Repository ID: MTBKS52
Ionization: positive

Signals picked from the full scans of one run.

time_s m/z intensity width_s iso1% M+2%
705 114.968 9.1e0 5 - -
705 184.983 2.5e1 7 - -
706 143.959 2.9e1 2 - -
706 156.979 1.0e1 7 - -
706 186.968 3.5e1 3 - -
707 100.508 3.8e1 60 - -
707 112.518 1.9e1 14 - -
707 1103.820 7.8e0 5 - -
708 280.230 3.6e1 5 - -
708 143.962 3.4e1 6 - -
708 125.972 9.8e0 4 - -
708 159.966 7.1e0 5 - -
709 130.968 2.0e1 6 - -
709 111.983 1.2e1 8 - -
709 138.978 9.1e0 4 - -
709 128.951 2.1e1 3 - -
710 792.559 1.5e1 4 - -
710 101.073 1.3e1 6 - -
711 141.960 4.9e1 19 - -
711 117.961 1.3e1 3 - -
711 130.007 1.3e1 8 - -
712 184.986 3.4e1 3 - -
712 125.966 1.0e1 3 - -
713 101.507 1.2e1 5 - -
713 100.011 1.2e1 14 - -
714 709.460 7.1e0 4 - -
714 182.973 3.0e1 5 - -
714 140.999 1.7e1 4 - -
715 158.002 2.4e1 11 - -
715 241.880 1.5e1 8 - -
715 130.969 2.0e1 10 - -
715 117.961 1.4e1 4 - -
716 186.956 3.3e1 9 - -
716 112.517 2.0e1 22 - -
716 101.068 1.2e1 6 - -
716 100.507 3.6e1 6 - -
716 433.235 3.1e1 7 - -
716 660.469 2.2e1 5 - -
716 102.015 8.1e0 4 - -
717 454.374 8.1e0 5 - -
718 261.222 1.5e1 4 - -
718 158.964 5.7e1 7 - -
718 616.458 4.2e1 4 - -
718 679.394 1.2e1 3 - -
719 141.985 2.3e1 5 - -
720 117.956 1.1e1 4 - -
720 511.381 3.4e1 5 - -
720 313.901 1.1e1 5 - -
721 542.418 2.7e1 4 30 -
721 674.498 7.1e0 4 - -
722 489.332 5.3e1 5 - -
722 534.360 1.4e1 4 - -
722 223.980 8.1e0 6 - -
723 512.405 4.5e1 4 - -
723 498.392 4.5e1 5 - -
723 113.966 3.5e1 4 - -
723 143.960 3.0e1 10 - -
723 101.010 1.2e1 7 - -
724 141.960 5.5e1 23 - -
724 184.982 3.6e1 11 - -
724 113.013 1.7e1 4 - -
724 151.091 1.2e1 5 - -
724 447.315 1.1e1 4 - -
724 140.953 8.1e0 7 - -
724 322.298 3.3e1 4 - -
724 101.004 7.1e0 6 - -
725 186.959 2.4e1 5 - -
725 417.253 1.6e1 4 - -
725 100.008 9.6e0 3 - -
725 169.980 9.5e0 4 - -
726 110.017 4.1e1 51 - -
726 352.305 3.9e1 5 - -
726 117.958 1.7e1 6 - -
726 426.375 9.1e0 6 - -
727 128.950 2.3e1 4 - -
728 184.987 3.6e1 3 - -
728 113.017 2.0e1 7 - -
729 113.965 3.3e1 17 - -
729 138.974 9.1e0 3 - -
729 158.961 5.7e1 10 - -
729 117.963 1.6e1 5 - -
729 142.990 9.1e0 6 - -
730 110.019 3.3e1 8 - -
730 349.298 2.9e1 10 - -
730 184.985 3.6e1 4 - -
730 349.292 2.9e1 5 - -
730 350.317 2.9e1 6 - -
730 137.967 1.5e1 3 - -
731 415.302 4.2e1 5 24 -
731 438.362 1.3e1 3 - -
732 371.273 3.0e1 7 - -
732 262.140 2.3e1 3 - -
732 296.141 1.1e1 2 - -
732 101.068 1.4e1 3 - -
732 497.792 7.1e0 2 - -
733 394.344 3.3e1 6 - -
733 480.312 2.9e1 4 - -
733 597.291 1.9e1 8 - -
733 518.323 1.6e1 6 - -
733 619.294 1.4e1 3 - -
733 128.947 2.2e1 7 - -
733 680.423 1.7e1 6 - -
733 357.270 1.2e1 6 - -
735 156.990 1.7e1 4 - -
735 101.507 1.1e1 4 - -
735 370.296 1.9e1 3 - -
735 138.975 9.0e0 4 - -
736 384.310 4.0e1 5 - -
736 489.353 9.1e0 4 - -
736 507.389 1.6e1 4 - -
737 158.964 4.9e1 12 - -
737 139.990 4.7e1 12 - -
737 277.219 2.4e1 3 - -
737 128.953 2.2e1 6 - -
737 130.006 8.8e0 13 - -
737 112.515 2.5e1 14 - -
738 100.014 1.6e1 3 - -
738 349.295 2.0e1 3 - -
738 154.995 1.5e1 6 - -
738 243.889 1.2e1 6 - -
739 178.989 7.2e0 13 - -
739 112.518 2.4e1 6 - -
739 144.976 8.1e0 5 - -
740 141.961 5.2e1 6 - -
740 143.962 3.9e1 16 - -
740 241.889 1.8e1 7 - -
740 401.284 1.0e1 6 - -
740 679.409 3.5e1 15 - -
741 141.988 2.1e1 3 - -
741 156.989 1.5e1 3 - -
741 159.973 8.0e0 6 - -
741 145.951 1.9e1 3 - -
742 313.903 1.0e1 5 - -
742 113.962 3.4e1 3 - -
742 115.965 3.0e1 43 - -
743 159.962 8.1e0 5 - -
743 138.969 7.4e0 6 - -
743 561.383 7.1e0 3 43 -
743 140.993 3.1e1 3 - -
744 522.330 8.1e0 2 - -
744 130.962 1.2e1 7 - -
744 321.185 9.2e0 3 - -
745 158.961 4.7e1 26 - -
745 100.013 1.5e1 9 - -
745 113.012 1.8e1 4 - -
745 142.989 1.7e1 6 - -
746 184.984 4.1e1 16 - -
747 335.255 2.1e1 4 - -
747 130.968 1.5e1 5 - -
747 137.960 1.2e1 10 - -
747 111.980 1.2e1 4 - -
747 468.372 1.1e1 4 - -
748 349.291 8.1e0 4 - -
748 167.979 7.1e0 3 - -
749 141.962 5.0e1 5 - -
749 433.244 7.1e0 4 - -
749 480.308 3.7e1 3 - -
749 154.967 1.1e1 4 - -
750 556.431 1.7e1 10 - -
750 468.382 9.3e0 4 - -
750 130.963 7.4e0 4 - -
751 186.984 1.7e1 4 - -
751 158.001 1.5e1 10 - -
751 355.281 8.1e0 4 - -
752 101.008 7.1e0 5 - -
752 512.401 2.0e1 5 - -
752 144.976 1.0e1 8 - -
753 128.950 1.9e1 6 - -
753 140.958 1.7e1 6 - -
754 101.508 8.3e0 7 - -
754 517.364 1.6e1 5 - -
755 380.331 1.5e1 3 - -
755 130.966 1.4e1 9 - -
755 165.991 1.2e1 7 - -
755 112.962 9.3e0 6 - -
755 146.978 7.1e0 4 - -
756 184.988 4.1e1 14 - -
757 482.397 1.0e1 6 - -
757 142.988 1.8e1 5 - -
757 140.949 9.1e0 5 - -
758 149.023 5.1e1 5 - -
758 141.958 3.7e1 3 - -
758 143.961 4.1e1 12 - -
759 512.412 2.7e1 8 - -
759 429.312 1.6e1 4 - -
759 452.383 1.3e1 5 - -
760 473.331 2.8e1 7 - -
760 513.409 8.1e0 6 - -
760 141.962 5.7e1 6 - -
760 679.403 1.2e1 3 - -
760 138.973 8.1e0 3 - -
761 140.997 3.4e1 24 - -
761 243.882 1.9e1 6 - -
761 424.373 9.1e0 4 - -
761 517.360 8.2e0 7 - -
761 125.959 7.1e0 4 - -
761 438.387 1.2e1 2 - -
762 112.519 2.7e1 9 - -
762 451.364 1.2e1 5 - -
762 115.966 2.9e1 10 - -
762 130.006 8.2e0 4 - -
763 429.316 3.2e1 3 - -
763 469.395 1.2e1 12 - -
763 102.127 7.1e0 2 - -
764 149.020 1.0e1 5 - -
764 139.987 5.5e1 5 - -
766 101.505 1.0e1 4 - -
768 429.313 4.2e1 5 - -
768 112.516 3.1e1 21 - -
768 452.394 1.8e1 8 - -
768 113.016 2.8e1 19 - -
768 452.368 1.4e1 4 - -
769 140.994 2.9e1 13 - -
769 424.355 2.0e1 3 - -
769 101.073 1.5e1 6 - -
769 114.013 1.0e1 11 - -
769 112.955 8.2e0 6 - -
769 438.360 8.1e0 5 - -
770 145.960 1.2e1 5 - -
770 113.964 2.8e1 17 - -
771 141.957 3.5e1 5 - -
771 182.971 2.9e1 4 - -
771 113.012 2.9e1 9 - -
771 165.984 1.7e1 6 - -
771 125.963 9.3e0 5 - -
772 223.991 1.5e1 2 - -
773 184.984 5.2e1 11 - -
773 429.319 3.5e1 10 - -
774 145.950 1.8e1 5 - -
774 245.879 1.5e1 7 - -
774 112.517 2.7e1 7 - -
774 438.369 1.0e1 6 - -
774 101.004 8.1e0 4 - -
775 165.989 2.5e1 10 - -
775 367.378 1.7e1 6 - -
776 241.883 1.9e1 4 - -
776 115.964 3.6e1 28 - -
776 141.956 2.4e1 3 - -
777 100.961 8.1e0 7 - -
778 531.261 2.7e1 5 - -
778 284.914 1.0e1 4 - -
778 452.388 1.0e1 5 - -
778 363.305 2.4e1 5 - -
778 243.887 2.0e1 7 - -
779 111.520 5.2e1 62 - -
779 158.965 3.5e1 12 - -
779 101.009 9.9e0 8 - -
779 263.235 9.1e0 5 - -
780 565.208 1.3e1 4 - -
780 241.888 2.1e1 3 - -
780 125.971 1.3e1 8 - -
781 110.020 2.7e1 4 - -
781 394.344 1.9e1 5 - -
781 139.991 5.6e1 4 - -
781 182.963 3.8e1 4 - -
781 101.070 1.5e1 6 - -
781 144.984 1.1e1 4 - -
782 243.883 2.6e1 3 - -
782 138.979 1.6e1 9 - -
782 711.458 1.5e1 7 - -
782 228.234 1.6e1 5 - -
782 319.292 1.2e1 7 - -
783 140.994 3.1e1 9 - -
783 364.327 2.1e1 7 - -
783 466.224 1.2e1 5 - -
783 112.966 7.1e0 4 - -
783 341.266 1.2e1 3 - -
784 100.007 1.3e1 4 - -
785 473.314 1.4e1 7 - -
785 285.910 7.1e0 4 - -
785 245.885 1.3e1 4 - -
786 113.016 3.0e1 15 - -
787 100.506 4.6e1 4 - -
787 590.430 9.3e0 5 - -
787 143.962 4.8e1 11 - -
787 545.379 1.3e1 3 - -
788 184.985 4.8e1 15 - -
788 101.068 2.0e1 13 - -
788 341.266 1.8e1 5 - -
789 112.965 8.1e0 7 - -
789 223.992 1.7e1 5 - -
789 124.966 7.1e0 5 - -
790 145.952 2.2e1 17 - -
790 531.392 1.7e1 5 - -
790 159.969 8.1e0 3 - -
791 243.886 3.6e1 10 - -
792 186.968 2.7e1 3 - -
792 158.962 2.7e1 11 - -
792 429.305 1.0e1 3 - -
793 182.965 3.2e1 8 - -
793 115.963 2.7e1 6 - -
793 367.379 2.1e1 4 - -
793 111.976 9.1e0 7 - -
794 241.883 1.9e1 4 - -
794 125.969 1.0e1 6 - -
794 110.019 3.0e1 13 - -
794 165.982 1.8e1 8 - -
795 313.904 1.6e1 4 - -
795 130.966 9.1e0 3 - -
796 141.956 2.5e1 6 - -
796 531.368 1.4e1 5 - -
797 114.011 8.3e0 7 - -
797 102.508 9.1e0 3 - -
798 142.992 1.7e1 8 - -
798 335.268 9.1e0 4 - -
798 101.505 9.1e0 3 - -
799 263.236 1.8e1 6 - -
799 100.010 2.0e1 11 - -
799 138.976 9.7e0 5 - -
799 114.013 9.1e0 4 - -
800 101.006 8.2e0 4 - -
800 140.993 3.7e1 5 - -
800 313.901 1.5e1 6 - -
800 418.250 1.3e1 3 - -
801 158.962 3.1e1 5 - -
801 438.373 7.1e0 5 - -
802 145.951 2.3e1 8 - -
802 435.259 1.1e1 4 - -
802 100.955 9.4e0 10 - -
802 101.510 8.1e0 4 - -
803 366.369 4.5e1 4 - -
803 117.961 1.6e1 6 - -
803 243.885 3.8e1 6 - -
803 457.235 1.0e1 6 - -
803 130.008 8.1e0 8 - -
804 101.010 8.1e0 4 - -
804 182.964 2.8e1 6 - -
805 101.073 1.7e1 6 - -
805 113.963 2.3e1 20 - -
805 487.343 2.2e1 4 - -
805 526.419 1.3e1 5 - -
806 140.997 3.8e1 3 - -
806 491.153 1.0e1 5 - -
806 146.978 8.6e0 3 - -
806 115.966 3.2e1 23 - -
807 223.991 2.3e1 5 - -
807 101.509 1.3e1 10 - -
807 114.016 9.1e0 10 - -
808 243.884 3.3e1 6 - -
808 130.966 8.1e0 5 - -
809 184.984 5.9e1 16 - -
809 338.286 2.0e1 4 - -
809 138.971 1.3e1 4 - -
809 100.958 9.1e0 5 - -
809 137.966 1.0e1 6 - -
810 337.274 4.7e1 3 - -
810 165.982 2.1e1 5 - -
810 223.989 1.6e1 5 - -
810 510.431 8.1e0 8 - -
810 144.989 1.1e1 5 - -
810 128.948 8.4e0 4 - -
811 141.980 4.5e1 8 - -
811 182.963 2.7e1 5 - -
811 140.997 3.6e1 6 - -
811 100.014 2.0e1 9 - -
812 158.958 2.2e1 7 - -
812 834.604 1.0e1 7 - -
812 570.453 9.1e0 3 - -
813 110.017 2.6e1 11 - -
813 138.973 1.0e1 6 - -
814 340.358 5.2e1 5 - -
814 140.995 3.4e1 5 - -
814 145.957 2.1e1 7 - -
815 243.880 3.2e1 7 - -
815 421.356 7.1e0 7 - -
815 337.277 4.4e1 6 - -
815 101.072 1.7e1 8 - -
816 113.015 3.4e1 26 - -
816 732.533 9.1e0 3 - -
816 125.969 8.1e0 10 - -
816 256.918 1.4e1 5 - -
816 269.096 1.1e1 5 - -
817 506.252 2.4e1 7 - -
817 165.988 1.8e1 16 - -
817 117.962 9.1e0 3 - -
817 539.672 7.1e0 4 - -
817 482.387 7.1e0 6 - -
818 290.606 5.4e1 6 - -
818 270.597 2.1e1 4 - -
818 1021.441 1.9e1 5 - -
818 711.196 1.7e1 3 - -
818 987.491 1.3e1 6 - -
818 101.008 1.0e1 5 - -
818 468.386 7.8e0 6 - -
818 182.193 7.7e0 3 - -
818 790.552 7.1e0 7 - -
818 541.183 4.8e1 6 32 -
818 537.183 3.3e1 5 - -
818 967.500 1.4e1 5 - -
818 503.211 8.1e0 4 - -
819 270.090 5.3e1 6 - -
819 271.088 2.7e1 6 - -
819 270.096 5.8e1 9 - -
819 448.245 4.7e1 7 - -
819 966.534 2.2e1 4 - -
820 184.985 4.7e1 7 - -
820 540.182 3.9e1 7 - -
820 579.193 9.1e0 5 - -
820 538.178 1.1e1 4 - -
821 243.885 3.8e1 6 - -
